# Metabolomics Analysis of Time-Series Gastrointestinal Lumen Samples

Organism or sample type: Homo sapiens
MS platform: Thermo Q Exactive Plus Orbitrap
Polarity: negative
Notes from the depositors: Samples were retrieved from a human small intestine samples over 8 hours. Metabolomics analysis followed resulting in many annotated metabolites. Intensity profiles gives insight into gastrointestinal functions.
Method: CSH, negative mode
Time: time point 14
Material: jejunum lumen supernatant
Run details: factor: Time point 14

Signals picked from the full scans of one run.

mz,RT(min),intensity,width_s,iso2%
533.405,11.99,1.4e5,13,-
185.046,11.99,1.4e5,5,-
481.329,12.00,5.1e5,21,-
388.958,12.00,1.3e5,4,-
379.267,12.01,4.1e5,27,-
439.282,12.01,2.4e5,6,-
934.726,12.01,2.1e5,2,-
578.415,12.01,1.8e5,5,-
391.431,12.01,1.5e5,10,-
192.957,12.02,2.0e5,11,-
885.936,12.04,2.0e5,3,-
212.099,12.04,1.8e5,6,-
346.065,12.05,1.3e5,4,-
213.089,12.05,1.8e5,4,-
163.111,12.06,2.7e5,10,-
141.047,12.06,2.3e5,3,-
359.152,12.06,2.0e5,7,-
306.955,12.07,1.5e5,5,-
370.243,12.08,2.6e5,25,-
620.462,12.08,1.9e5,4,-
444.983,12.08,1.9e5,6,-
393.170,12.08,1.5e5,6,-
312.171,12.09,1.6e5,4,-
240.105,12.09,9.8e4,10,-
213.014,12.10,1.5e5,3,-
320.970,12.10,1.3e5,11,-
1371.130,12.10,1.0e5,5,-
363.256,12.11,1.9e5,4,-
141.010,12.11,1.8e5,13,-
368.246,12.12,6.5e5,46,-
116.971,12.12,6.1e5,21,-
1115.890,12.12,5.8e5,15,-
1073.844,12.12,4.6e5,5,46
891.677,12.12,3.0e5,12,-
1013.823,12.12,2.2e5,3,-
1056.872,12.12,2.2e5,7,-
928.987,12.12,1.5e5,4,-
1118.898,12.12,1.5e5,2,-
287.197,12.12,1.4e5,4,-
411.287,12.12,1.4e5,2,-
146.023,12.12,1.4e5,11,-
391.143,12.12,1.2e5,13,-
212.102,12.13,1.3e5,4,-
417.321,12.14,2.6e5,12,-
266.962,12.14,1.9e5,5,-
927.982,12.14,1.7e5,6,-
212.055,12.15,4.1e5,27,-
213.135,12.16,1.6e5,10,-
212.096,12.18,2.6e5,8,-
394.286,12.19,5.0e5,42,-
212.133,12.20,1.1e6,3,-
224.022,12.20,2.1e5,3,-
135.034,12.21,2.7e5,8,-
1117.893,12.21,2.4e5,4,-
333.262,12.21,2.3e5,9,-
1055.869,12.21,2.6e5,5,-
137.026,12.21,2.0e5,8,-
212.099,12.21,1.9e5,5,-
970.029,12.21,1.7e5,3,-
148.112,12.21,1.5e5,4,-
1056.870,12.22,2.7e5,3,-
497.001,12.22,1.2e5,2,-
262.975,12.22,1.2e5,9,-
325.183,12.23,6.9e5,45,-
225.110,12.23,3.6e5,36,-
356.280,12.23,3.4e5,29,-
290.175,12.23,2.3e5,11,-
971.033,12.23,1.7e5,2,-
620.463,12.23,1.4e5,3,-
338.936,12.23,1.3e5,1,-
256.235,12.24,5.6e5,47,-
212.052,12.24,1.9e5,23,-
201.024,12.24,1.3e5,10,-
215.081,12.24,1.1e5,6,-
234.133,12.25,1.2e5,8,-
211.226,12.26,2.2e5,7,-
213.136,12.26,1.4e5,2,-
279.232,12.26,1.3e5,15,-
220.019,12.27,2.0e5,7,-
339.199,12.27,1.4e5,6,-
1012.076,12.28,2.1e5,3,-
352.212,12.29,2.0e5,12,-
304.211,12.29,1.4e5,3,-
1371.131,12.29,1.3e5,2,-
268.116,12.29,1.2e5,3,-
143.070,12.30,1.7e5,10,-
171.018,12.30,1.2e5,4,-
163.111,12.31,2.2e5,29,-
265.147,12.31,1.9e5,6,-
255.153,12.31,1.9e5,8,-
132.055,12.31,1.3e5,11,-
141.046,12.32,2.3e5,10,-
129.054,12.32,2.2e5,4,-
155.070,12.33,1.4e5,3,-
126.091,12.33,4.3e5,15,-
389.290,12.33,1.7e5,9,-
181.053,12.33,1.5e5,7,-
140.107,12.33,1.4e5,4,-
287.197,12.33,1.1e5,5,-
160.096,12.34,1.9e5,2,-
137.026,12.34,1.4e5,12,-
157.122,12.35,1.0e6,38,-
297.152,12.35,3.6e5,37,-
183.032,12.35,1.7e5,5,-
242.175,12.35,1.4e5,3,-
435.330,12.35,1.2e5,7,-
341.126,12.35,1.1e5,6,-
129.091,12.36,3.9e5,35,-
326.186,12.36,1.7e5,3,-
461.365,12.36,1.2e5,6,-
423.275,12.36,1.0e5,13,-
196.024,12.37,1.7e5,31,-
213.014,12.37,1.4e5,4,-
354.264,12.37,1.3e5,7,-
138.018,12.37,1.5e5,4,-
1025.961,12.38,7.3e5,2,38
233.154,12.38,1.6e5,3,-
297.242,12.38,1.2e5,5,-
135.044,12.40,1.4e5,7,-
135.034,12.41,2.4e5,15,-
324.921,12.41,1.3e5,4,-
348.230,12.43,1.6e5,6,-
287.968,12.43,1.0e5,6,-
171.101,12.43,5.1e5,48,-
241.216,12.43,1.2e5,5,-
199.169,12.44,2.2e5,24,-
144.110,12.45,1.7e5,19,-
328.167,12.46,1.6e5,2,-
184.097,12.47,1.7e5,5,-
312.171,12.47,1.6e5,8,-
213.132,12.47,1.4e5,13,-
242.175,12.47,1.1e5,16,-
186.112,12.47,6.5e5,39,-
232.169,12.47,1.7e5,3,-
185.117,12.47,1.3e5,14,-
139.006,12.48,1.1e6,34,-
172.096,12.48,3.0e5,36,-
269.087,12.48,1.8e5,2,-
282.975,12.48,1.4e5,8,-
304.208,12.48,1.3e5,9,-
157.086,12.49,4.1e5,39,-
227.201,12.50,2.1e5,28,-
226.144,12.50,1.1e5,3,-
292.191,12.51,1.1e5,3,-
311.168,12.52,9.8e5,33,-
409.290,12.52,7.6e5,15,-
213.925,12.52,4.3e5,25,-
126.091,12.52,4.1e5,15,-
274.180,12.52,2.8e5,38,-
372.274,12.52,2.5e5,29,-
221.154,12.52,2.2e5,8,-
483.326,12.52,2.0e5,3,-
326.187,12.52,1.7e5,4,-
375.178,12.52,1.7e5,15,-
211.094,12.52,1.5e5,2,-
407.187,12.52,1.3e5,4,-
441.279,12.52,1.3e5,2,-
254.175,12.52,1.2e5,3,-
373.313,12.52,1.1e5,5,-
238.947,12.52,1.1e5,6,-
409.305,12.52,1.0e5,18,-
212.931,12.52,1.0e5,4,-
123.011,12.53,2.0e5,13,-
151.039,12.53,2.0e5,9,-
241.018,12.53,1.4e5,2,-
174.112,12.54,2.0e5,25,-
269.248,12.54,1.2e5,4,-
212.099,12.54,1.5e5,3,-
212.044,12.55,1.4e5,4,-
137.034,12.55,1.3e5,11,-
352.212,12.56,2.1e5,15,-
213.020,12.56,1.3e5,13,-
168.029,12.56,1.3e5,4,-
262.067,12.56,1.3e5,14,-
115.075,12.56,1.2e5,3,-
215.081,12.56,1.1e5,16,-
159.101,12.57,3.9e5,32,-
410.293,12.57,1.8e5,12,-
158.125,12.57,1.5e5,2,-
119.945,12.57,1.3e5,7,-
201.024,12.57,1.1e5,8,-
239.095,12.57,9.2e5,24,-
263.949,12.57,3.7e5,21,-
280.978,12.57,3.6e5,27,-
365.266,12.57,3.4e5,21,-
118.028,12.57,2.9e5,34,-
270.942,12.57,2.0e5,7,-
143.990,12.57,1.9e5,16,-
198.974,12.57,1.9e5,18,-
239.126,12.57,1.3e5,6,-
425.337,12.57,1.3e5,9,-
146.023,12.57,1.2e5,3,-
435.341,12.60,2.3e5,4,-
116.971,12.61,6.5e5,32,-
411.287,12.62,1.9e5,3,-
212.100,12.62,1.6e5,7,-
370.033,12.62,1.3e5,12,-
472.956,12.62,1.2e5,5,-
236.104,12.62,1.1e5,5,-
265.946,12.62,1.1e5,17,-
